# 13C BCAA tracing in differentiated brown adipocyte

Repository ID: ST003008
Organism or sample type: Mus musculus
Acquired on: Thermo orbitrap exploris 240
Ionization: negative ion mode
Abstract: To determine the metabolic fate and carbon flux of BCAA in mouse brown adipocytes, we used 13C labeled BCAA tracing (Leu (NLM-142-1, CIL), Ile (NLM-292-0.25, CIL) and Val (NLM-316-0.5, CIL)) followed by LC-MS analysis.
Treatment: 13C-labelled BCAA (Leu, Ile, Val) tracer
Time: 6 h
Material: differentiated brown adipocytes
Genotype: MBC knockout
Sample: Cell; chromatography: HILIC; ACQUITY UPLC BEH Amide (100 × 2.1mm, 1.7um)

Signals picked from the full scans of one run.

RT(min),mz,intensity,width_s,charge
0.54,323.1901,2.1e5,3,-
0.54,310.9022,2.1e5,5,-
0.54,367.3578,2.0e5,1,-
0.54,94.0047,1.9e5,13,-
0.54,311.2960,1.8e5,3,-
0.54,337.2059,1.8e5,1,-
0.54,421.2266,1.8e5,1,-
0.54,168.9893,1.5e5,1,-
0.54,171.0275,1.2e5,3,-
0.54,368.2415,1.1e5,1,-
0.54,381.3736,9.7e4,3,-
0.54,233.9244,9.3e4,3,-
0.54,114.9341,9.2e4,13,-
0.54,115.0401,8.2e4,4,-
0.54,118.9269,7.5e4,9,-
0.54,421.2029,8.0e5,3,1
0.54,424.1774,6.5e5,2,1
0.54,465.2891,5.6e5,1,-
0.54,314.9389,3.8e5,2,-
0.54,316.9362,3.3e5,2,-
0.54,161.9136,2.9e5,4,-
0.54,117.9287,2.6e5,5,-
0.54,156.0014,1.8e5,15,-
0.54,481.2994,1.8e5,2,-
0.54,116.0354,1.6e5,13,-
0.54,397.1582,1.5e5,1,-
0.54,136.1075,1.4e5,3,-
0.54,75.0088,1.4e5,23,-
0.54,256.9612,1.2e5,4,-
0.54,195.0177,1.2e5,1,-
0.54,318.9334,1.2e5,2,-
0.54,235.9537,1.0e5,3,-
0.54,483.2997,9.2e4,1,-
0.54,155.9609,8.1e4,10,-
0.54,118.0048,8.0e4,3,-
0.54,179.9890,7.7e5,3,-
0.54,203.0856,6.7e5,3,-
0.54,248.9734,5.9e5,2,-
0.54,203.0868,5.2e5,13,-
0.54,455.2685,4.2e5,2,-
0.54,305.1760,4.1e5,2,-
0.54,181.0540,4.0e5,3,-
0.54,201.0708,3.4e5,3,-
0.54,426.1355,3.3e5,2,-
0.54,213.9640,2.9e5,2,-
0.54,226.0181,2.7e5,2,-
0.54,383.1425,2.7e5,2,-
0.54,495.1396,2.6e5,2,-
0.54,258.1220,2.2e5,2,-
0.54,200.9865,2.2e5,4,-
0.54,469.2842,1.9e5,1,-
0.54,111.9473,1.9e5,7,-
0.54,201.0070,1.8e5,4,-
0.54,437.1768,1.8e5,2,-
0.54,201.0228,1.8e5,2,-
0.54,199.1706,1.7e5,5,-
0.54,241.0723,1.6e5,1,-
0.54,292.8916,1.3e5,5,-
0.54,162.9536,1.2e5,2,-
0.54,419.2389,1.2e5,1,-
0.54,208.9346,1.1e5,3,-
0.54,84.8007,8.1e4,2,-
0.54,135.9710,8.1e4,2,-
0.54,118.9696,7.9e4,4,-
0.54,128.0354,6.8e4,3,-
0.54,158.9890,6.7e4,3,-
0.54,143.0212,6.5e4,3,-
0.55,212.0023,6.6e5,3,-
0.55,651.3762,5.6e5,2,1
0.55,441.2527,5.0e5,2,-
0.55,659.3424,4.1e5,2,-
0.55,423.1610,3.6e5,2,-
0.55,673.3580,3.2e5,2,-
0.55,158.9391,3.1e5,13,-
0.55,665.3922,2.6e5,2,-
0.55,489.1906,2.5e5,2,-
0.55,279.1273,2.2e5,3,-
0.55,369.1271,1.7e5,3,-
0.55,156.9986,1.6e5,6,-
0.55,160.9567,1.4e5,3,-
0.55,96.9601,1.3e5,13,-
0.55,286.1353,1.2e5,4,-
0.55,196.9943,1.2e5,6,-
0.55,183.0089,1.1e5,2,-
0.55,88.0404,9.1e4,28,-
0.56,396.1460,9.2e5,3,1
0.56,637.3607,7.2e5,2,-
0.56,183.0119,6.6e5,3,-
0.56,623.3446,6.3e5,2,-
0.56,167.0381,5.9e5,6,-
0.56,409.1455,3.9e5,3,-
0.56,467.3043,2.9e5,3,-
0.56,412.1201,2.3e5,3,-
0.56,475.1748,1.8e5,3,-
0.56,149.9946,1.7e5,13,-
0.56,320.9975,7.1e4,4,-
0.56,79.9564,6.4e4,4,-
0.58,379.1558,9.5e5,3,-
0.58,323.1689,7.6e5,4,-
0.58,382.1302,7.1e5,3,-
